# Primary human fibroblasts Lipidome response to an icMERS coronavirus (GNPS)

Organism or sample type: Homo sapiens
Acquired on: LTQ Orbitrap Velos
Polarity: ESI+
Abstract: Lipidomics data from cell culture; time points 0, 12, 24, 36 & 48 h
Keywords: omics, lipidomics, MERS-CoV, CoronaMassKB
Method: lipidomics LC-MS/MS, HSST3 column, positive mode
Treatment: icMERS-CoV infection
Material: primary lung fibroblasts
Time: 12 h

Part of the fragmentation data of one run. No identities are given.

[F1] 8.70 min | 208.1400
193.0286:18 191.2153:19 190.1372:100 189.2061:31 170.1918:8 164.1936:11 163.0942:24 161.1489:19 153.1809:10 151.0018:27 148.1200:14 138.0959:35 137.1696:35 136.0257:9 126.1220:9 125.1491:23 112.9223:12

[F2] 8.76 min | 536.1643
503.1051:3 415.0352:47 359.0274:15 355.0702:3 344.9750:21 341.0167:9 326.9643:5 299.0609:100 297.0810:2 281.0503:60 239.0938:7 225.0421:3 223.0628:10 221.0835:12 171.1373:1 167.0549:14 149.0443:50 147.0649:2

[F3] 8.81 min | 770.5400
754.6937:19 753.4723:100 752.3136:87 743.9578:49 739.5657:28 738.5409:45 734.6429:31 714.4995:24 711.5215:23 703.5084:48 683.7040:28 676.8644:55 668.5474:26 639.4658:23 595.2286:21 395.3292:25 363.2776:37 289.1861:20

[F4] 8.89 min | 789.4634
789.4570:5 755.0106:3 690.6687:3 604.5352:28 569.9835:3 432.2155:17 420.2556:3 414.2046:100 394.8485:3 387.0324:3 376.2530:5 288.7055:4 184.0718:7 172.1407:6 171.1372:23 117.0886:4 109.1019:3 103.0389:11

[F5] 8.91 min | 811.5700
667.8594:6 645.3169:7 626.5144:18 604.5320:26 523.4283:8 517.1331:7 476.1442:6 398.2425:12 293.1729:6 263.3195:6 207.9974:100 191.2131:6 115.9952:5 106.9675:7

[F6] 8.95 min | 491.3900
482.8800:10 480.1358:5 474.4308:14 473.3480:45 459.3543:11 456.4537:5 455.4364:8 446.3306:3 433.4461:14 431.4285:10 427.4942:5 403.3933:8 391.2266:4 376.3270:100 371.2688:3 266.1630:3 171.1335:5 116.1175:87

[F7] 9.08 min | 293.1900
276.2758:7 275.2017:100 265.2691:7 257.2890:22 251.3034:9 249.2010:5 247.2408:18 239.1537:5 237.1573:6 234.2086:6 219.2708:6 210.1281:41 209.2226:91 195.1068:5 191.1059:4 179.1002:6 165.1648:7 139.1238:7

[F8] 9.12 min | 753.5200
736.4902:18 735.5693:30 721.5516:16 718.5197:6 709.3733:5 708.4432:4 704.5674:5 695.6545:12 693.4934:19 581.3839:4 569.2637:6 565.3539:7 509.4318:6 454.2899:4 379.2216:6 378.3485:68 377.2466:100 376.2703:74

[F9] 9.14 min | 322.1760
305.3484:36 304.2231:100 303.2480:25 294.2699:8 292.2560:8 291.2543:9 290.3530:57 286.1947:11 280.3039:8 266.2205:16 264.2670:7 263.2982:7 262.2216:9 248.1573:9 238.2587:16 220.2708:9 171.1149:9 140.1345:7

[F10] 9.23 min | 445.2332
429.1331:100 428.3563:8 427.3560:17 426.3817:2 413.3363:10 400.2601:2 399.2886:2 389.2926:2 387.1613:4 385.9853:2 385.1302:3 371.2758:2 357.2461:2 341.0476:6 313.2432:2 255.1744:3 253.2424:2 239.1436:3

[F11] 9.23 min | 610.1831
489.0527:2 418.9938:7 415.0355:10 400.9836:11 373.0800:2 355.0687:100 344.9753:5 326.9662:1 299.0608:21 285.0088:27 281.0503:12 266.9982:4 239.0940:16 225.0423:2 221.0835:25 167.0549:4 149.0444:16 147.0652:1

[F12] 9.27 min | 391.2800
374.2435:17 373.2464:98 361.4171:7 359.2002:14 355.3480:14 345.2664:12 335.2690:7 333.2201:10 331.1696:12 316.2187:34 315.2179:13 307.2492:13 289.2201:7 279.0638:100 261.2094:22 166.9798:18 148.9652:81 113.1238:20

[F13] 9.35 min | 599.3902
581.3359:10 567.3867:4 555.5838:3 541.3981:4 539.2594:3 538.3367:8 467.4456:100 424.4720:5 416.2767:45 385.3090:63 345.2797:2 302.2162:33 298.2169:67 242.1766:3 216.8219:3 216.1291:60 184.1213:5 159.0634:4

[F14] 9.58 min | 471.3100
454.2629:3 453.3746:8 439.1945:3 435.3145:2 426.3715:2 424.2990:17 415.2912:6 413.4220:3 412.2809:3 411.3069:2 397.2365:3 385.1527:3 372.2662:3 371.2217:100 331.2057:16 324.3015:2 302.1645:6 184.1513:4

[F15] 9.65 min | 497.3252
479.3026:8 410.2193:100 379.2367:7 309.1671:7 283.2374:16 281.2220:10 267.2428:25 264.1955:16 240.1926:7 231.1165:10 210.1856:9 195.0979:14 163.0730:8 123.0800:18 123.0412:12 119.0495:9 116.1062:9 98.0599:7

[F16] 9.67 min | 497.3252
480.2881:35 479.3806:99 478.4397:18 465.3779:33 462.3974:11 461.4110:14 439.3823:43 438.4091:6 437.2614:24 423.3026:15 421.4557:6 410.2747:100 409.2683:11 391.2390:6 379.4036:8 349.3554:7 309.2717:9 270.3081:7

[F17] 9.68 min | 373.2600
359.2893:3 357.1776:8 356.2043:100 355.3167:90 343.2764:3 341.3225:8 338.2853:3 328.2911:4 327.2048:7 317.1920:37 316.3233:5 315.3066:8 313.2593:8 309.3015:3 299.2883:10 271.2153:5 257.1930:3 255.1265:4

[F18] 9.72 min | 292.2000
275.2591:56 274.1767:100 264.2821:14 260.1788:8 257.2087:6 256.2666:5 246.2407:15 236.2297:9 234.2177:8 233.2281:8 232.1739:6 218.2248:6 209.1437:13 201.2511:6 190.1031:6 149.9612:8 149.1086:5 131.1153:9

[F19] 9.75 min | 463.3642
446.2076:20 445.2989:11 431.2342:3 417.4037:1 407.1691:2 405.1459:4 390.3846:2 387.3091:2 377.4085:2 376.2858:100 361.2548:1

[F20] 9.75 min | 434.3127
434.3122:38 430.9113:3 416.2890:46 376.2582:100 375.8773:3 350.2424:37 334.7260:8 293.1432:3 287.7329:3 284.6840:6 249.1586:9 227.2119:11 210.1847:18 129.0911:5 123.1167:5 115.0747:9 106.8896:3 102.0910:3

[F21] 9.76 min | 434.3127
417.3017:32 416.3459:100 402.3734:4 390.3532:2 389.3526:4 388.3887:4 385.1119:5 376.3037:49 374.2461:3 334.7905:8 333.2724:4 332.3670:2 323.0565:3 322.2018:4 320.9920:2 284.7340:4 225.1696:7 210.1335:5

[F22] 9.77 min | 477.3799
468.4163:3 460.3925:13 459.4062:23 458.4113:3 445.3296:6 441.3267:3 433.2395:2 419.2860:5 417.2253:5 390.4324:21 377.3484:3 376.3334:25 365.3754:4 364.3932:15 309.2050:4 250.1686:3 209.0927:80 102.1130:100

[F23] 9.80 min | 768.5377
760.0685:23 751.5756:100 750.5453:77 739.5580:22 737.4021:18 736.5685:41 733.5804:51 732.6028:24 724.4237:17 722.4611:18 715.2072:18 710.6326:28 709.4319:15 708.5448:18 670.7323:14 650.4003:14 610.4702:16 396.1396:13

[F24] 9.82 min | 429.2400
412.9964:3 412.2683:100 411.4320:6 397.2934:3 371.2006:1 369.2260:2 353.1427:1 351.2408:2 341.0293:18 318.9095:13 303.2607:2 209.0322:1

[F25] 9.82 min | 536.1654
503.1040:2 415.0354:43 399.0038:1 359.0277:18 355.0682:3 344.9753:23 341.0169:9 326.9642:6 299.0610:100 281.0505:63 239.0942:7 225.0420:4 223.0630:11 221.0836:11 167.0550:16 149.0444:54 147.0652:3 102.1274:1

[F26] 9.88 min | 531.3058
522.2792:13 514.3486:27 513.2473:100 499.4608:31 496.4020:8 495.4199:9 487.4225:12 473.2866:36 471.2519:47 444.3908:12 443.5085:12 437.3833:9 430.4348:18 411.4640:9 399.3915:10 391.4315:16 376.4098:33 341.3082:11

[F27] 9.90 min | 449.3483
433.2331:3 432.3019:4 431.3630:19 417.3850:5 413.2141:2 407.3945:1 404.3344:6 403.4312:1 393.2115:6 392.2589:2 391.3001:4 390.3072:6 389.3160:4 377.1971:2 376.3085:100 373.3921:2 335.3093:2

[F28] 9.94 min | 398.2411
381.2704:92 380.4011:100 379.6679:18 366.3946:27 363.3881:24 362.2692:8 354.3829:9 353.2173:62 342.3011:7 341.1601:6 340.3773:9 339.3354:10 338.2687:26 337.1714:6 335.3100:16 296.3350:10 272.2929:6 250.2928:6

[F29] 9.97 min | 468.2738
442.1501:5 410.2178:15 367.3033:5 311.9954:5 304.8332:5 290.0868:5 287.7061:5 271.1360:4 243.2059:25 226.9388:4 226.1795:100 225.1960:10 208.1691:14 173.9757:4 163.0665:5 140.1433:6 123.1153:7 123.0797:7

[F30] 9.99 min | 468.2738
451.3222:66 450.4033:100 449.4715:18 436.3423:13 433.3951:26 432.3925:12 424.3849:8 423.4394:13 422.4317:10 412.1966:9 410.3338:37 408.4453:19 384.3681:11 243.1925:22 240.2900:12 226.2762:27 225.2434:11 208.2059:9

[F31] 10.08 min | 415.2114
398.3148:8 397.2836:29 396.3879:5 383.2355:5 369.1957:6 355.3617:6 327.1779:6 315.1826:18 299.2008:79 297.1583:7 295.1080:37 279.2687:5 277.1074:10 247.0775:5 199.0554:8 133.1082:5 127.0188:5 119.0594:100

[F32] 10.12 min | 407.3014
391.0850:2 390.2898:100 389.2584:16 379.2935:1 376.2585:4 375.2449:2 371.3141:2 361.3397:2 349.2942:2 348.2170:1 347.2039:3 323.2612:2 307.1536:10 306.2371:5 305.1738:7 304.2288:2

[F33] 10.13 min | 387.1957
387.1917:11 331.1298:100 275.0674:9 231.0774:7 227.0464:1 175.0150:12 105.0697:27 101.0596:2

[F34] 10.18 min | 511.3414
502.9455:13 494.3870:17 493.3563:61 481.1837:6 479.2339:14 476.3894:7 475.4001:16 467.4208:7 465.0191:7 453.3993:100 451.3289:24 448.1948:6 437.3156:15 435.3494:15 423.2829:10 410.3102:24 365.1741:7 323.2811:8

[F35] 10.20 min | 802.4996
785.4940:46 784.5795:100 775.4763:16 770.5161:56 767.6263:22 766.4451:16 758.4304:23 755.6801:18 748.5869:17 726.6960:15 714.6617:15 702.5256:19 689.5028:22 672.6403:18 629.5643:27 628.3695:15 617.6778:50 371.2425:31

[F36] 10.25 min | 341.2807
341.2795:20 324.3385:4 323.2606:29 310.0638:4 309.2978:100 305.3479:2 291.2854:30 283.2909:17 281.2927:7 269.2753:23 268.2374:9 267.2593:4 253.2747:2 223.2026:3 210.2275:19 209.2216:3 191.1490:3 132.1235:26

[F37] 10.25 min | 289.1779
289.1768:100 271.2047:1 271.1679:4 261.1833:1 259.1657:68 243.1732:2 243.1358:3 231.1371:1 229.1581:2 187.1113:2 177.0871:1 176.0915:2 167.1056:1 149.0960:1 149.0593:11 135.0801:2 121.1008:2 109.1010:1

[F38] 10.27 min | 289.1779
272.3082:10 271.2250:100 261.2151:21 259.1999:97 257.2850:9 247.2534:10 243.2792:13 233.2599:14 231.2673:11 229.2489:15 219.1969:8 215.2266:5 205.2534:6 203.2178:7 189.2261:9 175.2015:5 167.1658:8 149.0828:18

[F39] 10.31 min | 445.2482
429.9712:2 429.1605:100 428.3233:8 427.3615:20 426.2964:2 413.3554:6 409.3483:3 389.1875:2 387.3659:4 385.2683:4 371.3316:3 369.3003:2 345.2371:2 342.4167:2 341.0904:5 329.3154:2 230.2425:2 216.1379:2

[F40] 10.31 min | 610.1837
489.0540:2 418.9946:7 415.0356:10 400.9839:11 373.0792:2 359.0286:1 355.0690:100 344.9756:5 326.9645:1 299.0611:22 285.0090:27 281.0506:12 266.9984:4 239.0942:16 225.0423:2 221.0836:24 167.0551:5 149.0445:16

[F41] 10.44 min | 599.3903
582.4659:3 581.3773:6 567.5465:3 543.2764:4 541.4356:3 499.3804:92 467.4323:42 459.3761:11 385.3173:23 367.3331:3 302.2260:25 298.8236:7 298.1974:100 216.1182:58 202.1523:3 184.8051:4 184.1552:49 166.1396:3

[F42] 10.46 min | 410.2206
393.3427:56 392.3404:100 391.3458:30 378.3182:14 375.2853:7 374.3414:15 366.2494:8 365.3009:6 364.3503:9 352.2993:8 350.3354:14 336.3179:10 332.3252:8 327.2971:6 308.2576:11 297.1541:8 171.2070:6 140.0907:8

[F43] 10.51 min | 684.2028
429.0866:7 418.9956:8 400.9845:11 359.0274:100 355.0685:34 342.9944:4 341.0167:58 324.9858:5 299.0609:21 285.0088:36 281.0502:14 266.9983:5 239.0938:25 225.0421:41 223.0626:6 221.0834:35 167.0553:15 149.0444:49

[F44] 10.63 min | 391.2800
374.2638:13 373.2482:70 359.2841:25 355.2970:10 349.2756:5 345.2718:9 335.1470:20 333.3459:10 331.3018:14 307.3099:16 306.2579:8 290.2169:15 289.2275:57 279.1878:100 260.9924:28 167.0440:15 149.0312:82 113.0863:26

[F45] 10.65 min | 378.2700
361.3377:45 360.3916:100 350.3571:5 346.4225:33 343.2683:8 342.2076:10 337.2208:11 334.3992:7 332.3767:13 322.3633:7 320.3644:9 318.2575:8 304.3300:8 295.3105:21 294.1839:26 248.3148:5

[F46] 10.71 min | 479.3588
479.3578:3 447.1696:9 423.1325:100 392.2534:37 374.2426:15 369.1830:5 367.0698:9 308.1963:24 273.0273:3 245.0930:4 193.0619:58 189.0310:3 179.0464:24 165.0668:3 163.0514:31 161.0360:9 103.1309:16 102.1276:38

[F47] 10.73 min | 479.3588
470.3195:2 462.4006:3 461.3806:11 449.2697:1 447.2465:10 444.4761:2 443.3774:2 434.4144:1 433.3117:1 424.1501:3 423.2002:45 421.4499:3 420.7431:1 419.3684:4 393.3508:2 392.3249:100 391.4042:4 367.2471:2

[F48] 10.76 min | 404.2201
386.2384:3 376.2583:100 344.2787:2 333.2389:7 332.1593:7 320.1966:10 320.1589:5 302.1854:12 292.2012:19 252.1689:2 251.1608:12 233.1170:4 154.1225:3 154.0850:4 149.0590:2 140.1431:2 138.0920:2 106.8881:2

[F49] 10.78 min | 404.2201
387.3126:10 386.3605:16 385.3003:3 377.1983:3 376.2938:100 372.2070:1 369.2913:2 359.3027:2 348.3362:1 346.4052:2 344.4078:1 341.2830:2 334.2435:2 333.2299:2 332.2707:3 320.2961:3 302.2984:11 154.1635:1

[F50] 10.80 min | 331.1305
314.2131:9 313.1831:59 299.1996:8 295.2900:7 289.2214:7 285.3405:8 277.2307:6 275.0925:100 273.2180:7 271.0656:6 257.1718:6 255.1615:8 253.0830:11 231.0743:28 227.1332:8 209.1332:10 174.9692:51 149.0696:6

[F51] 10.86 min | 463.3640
407.1001:36 376.2585:100 351.0386:9 343.3321:2 343.1301:4 321.2193:2 278.2891:2 275.9693:2 275.0075:17 221.1477:3 183.9070:2 146.0760:2 123.0801:3 115.9518:2 109.1014:3

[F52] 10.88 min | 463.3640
454.5015:4 446.2675:57 445.3669:40 433.2704:3 431.3775:12 429.3276:3 427.4456:4 419.3335:4 417.3697:4 407.1686:100 405.3293:8 403.3277:9 390.4181:4 387.3830:4 376.9758:4 376.3084:100 375.2974:3 343.3015:3

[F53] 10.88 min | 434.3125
434.3120:25 416.2854:16 376.2581:100 350.2412:16 333.1315:11 324.3711:5 308.1956:21 210.1837:13 165.1014:24 145.0997:6 123.0803:6 121.1006:7 115.9629:5 115.0753:10 111.0913:5 106.8900:10 105.9889:5 98.9839:38

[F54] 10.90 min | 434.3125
425.6518:18 417.1801:69 416.2686:81 402.2594:17 399.2676:13 392.2845:37 389.2108:37 388.0062:18 378.3106:7 376.3727:100 374.1649:13 334.9429:10 325.0300:10 323.0161:80 321.9047:15 320.9193:35 166.1480:10 165.0414:16

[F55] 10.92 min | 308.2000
308.1962:100 291.1698:3 290.1861:4 225.1225:2 224.1387:34 207.1121:55 140.1430:1 123.0549:1 102.0912:4

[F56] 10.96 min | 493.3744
476.3494:8 475.3985:16 461.3694:5 458.3651:1 457.3865:2 448.9448:2 447.3533:2 435.4054:6 433.2548:7 419.4450:1 417.4232:3 393.2201:3 392.3006:100 381.3064:11 380.2889:15 266.2560:1 261.1380:2 102.1067:66

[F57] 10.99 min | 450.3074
442.0468:1 434.4361:2 433.3435:12 432.4093:2 419.2831:4 415.4723:2 410.2432:1 407.1230:1 405.3211:2 404.3256:2 395.1512:1 394.2812:3 393.3088:73 392.2965:100 391.3553:5 377.4534:2 363.3895:2 224.2289:1

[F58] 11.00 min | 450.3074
450.3081:7 396.4042:2 392.2531:100 374.2424:39 308.1957:53 294.8492:2 208.0282:2 172.8960:2 126.8447:2 106.9621:2 94.8805:2

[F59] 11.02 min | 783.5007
767.6404:4 766.5933:11 765.6300:51 759.1882:5 751.5870:9 725.6719:4 724.7787:6 723.5522:9 719.7014:6 716.6271:5 698.1702:6 696.5486:4 653.5267:10 481.4381:4 463.4207:4 422.9269:4 392.3206:100 374.3543:15

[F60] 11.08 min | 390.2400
373.2181:1 372.2801:6 371.3293:1 362.2611:6 358.2051:1 334.2667:3 333.1806:2 307.1610:18 306.1968:100 289.2854:1 288.2471:1 223.1468:4

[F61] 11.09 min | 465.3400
392.2532:100 374.2427:40 308.1961:64

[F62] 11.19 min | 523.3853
506.2415:15 505.2298:56 493.3713:3 491.2975:10 488.3566:4 487.4889:5 465.4105:22 463.1617:14 449.4621:3 447.4508:3 436.4141:12 423.3134:5 411.3971:3 405.3452:4 393.4040:5 392.3848:9 365.2388:3 132.0666:100

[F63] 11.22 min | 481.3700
464.2004:3 463.3357:24 462.6788:4 449.2417:2 445.4312:3 423.3262:3 421.3404:8 395.2322:2 394.2942:100 393.2877:78 392.2932:23 375.4081:2 351.3658:2 309.2629:1 255.0830:1 254.2425:2 238.1920:1 210.1535:1

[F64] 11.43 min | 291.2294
291.2283:27 221.1506:100 207.1363:2 151.0725:10

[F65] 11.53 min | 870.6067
861.6039:34 853.5400:42 852.5312:100 840.4954:27 839.7644:22 838.5989:35 810.5551:21 808.4858:29 803.5961:44 796.2285:33 785.5204:35 783.5768:21 751.9025:21 719.7783:26 685.8157:100 586.2774:22 383.6887:19 323.6825:59

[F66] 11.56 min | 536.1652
415.0355:37 359.0277:17 355.0679:3 344.9754:25 341.0169:9 326.9646:7 299.0610:100 283.0305:2 281.0505:60 239.0941:7 225.0423:5 223.0629:10 221.0836:11 167.0550:16 149.0444:54 147.0651:3 144.1380:4 102.1275:1

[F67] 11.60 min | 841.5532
824.6261:100 823.4327:20 809.5507:6 806.6082:16 805.5436:5 797.6783:6 783.6609:5 759.7065:8 758.8766:5 754.7440:4 718.5544:5 656.7522:76 655.9025:13 630.5302:4 549.5175:4 523.1519:5 450.1757:5 415.2045:5

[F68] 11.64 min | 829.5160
821.7068:13 821.0269:89 812.8066:100 811.6758:26 799.4978:19 797.5358:17 793.6328:16 790.2618:19 777.0962:20 769.7329:12 766.0630:11 742.6362:35 741.8374:20 724.2566:13 716.6257:35 657.8741:16 227.2715:24 224.0269:18

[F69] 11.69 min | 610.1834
489.0540:2 418.9940:8 415.0355:9 400.9839:12 373.0798:2 355.0690:100 344.9753:6 339.0375:1 299.0611:24 285.0090:35 281.0506:14 268.9774:1 266.9981:5 239.0942:19 225.0423:3 221.0837:28 167.0550:6 149.0445:20

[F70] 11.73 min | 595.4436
578.2710:17 577.4052:28 571.2695:3 563.3766:11 560.5424:3 552.4749:4 551.7007:6 539.4149:4 537.4627:12 535.3928:51 533.5101:3 521.3875:3 511.9553:6 507.4249:4 449.4998:3 325.2851:3 204.2015:73 144.0900:100

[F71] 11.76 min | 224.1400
209.0984:9 208.0583:75 207.1428:47 206.2072:100 204.9624:5 204.1793:6 187.2360:7 183.1179:7 178.1702:18 177.1567:5 166.2112:13 165.1349:12 164.1123:10 147.8185:17 141.1123:5 126.1353:8 123.1273:8 82.9778:8

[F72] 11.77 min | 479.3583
460.7329:3 450.1598:3 392.2529:100 374.2425:47 329.7950:3 308.1960:66 307.1815:3 278.2891:3 238.0682:2 225.9871:2 174.2057:2 106.8907:3

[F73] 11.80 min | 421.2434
404.3807:1 403.4261:6 393.2278:1 385.3603:1 376.3020:30 375.3834:9 361.3169:1 337.1826:17 320.1714:4 319.2007:100 235.0994:1

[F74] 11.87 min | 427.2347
427.2365:32 404.1393:9 359.0737:8 321.1174:6 255.1192:6 203.1273:17 185.1169:25 183.0622:9 181.0842:6 149.0590:14 140.1066:100 139.1105:11 129.0543:21 123.0415:13 121.1000:8 121.0281:6 111.0439:36 101.0597:13
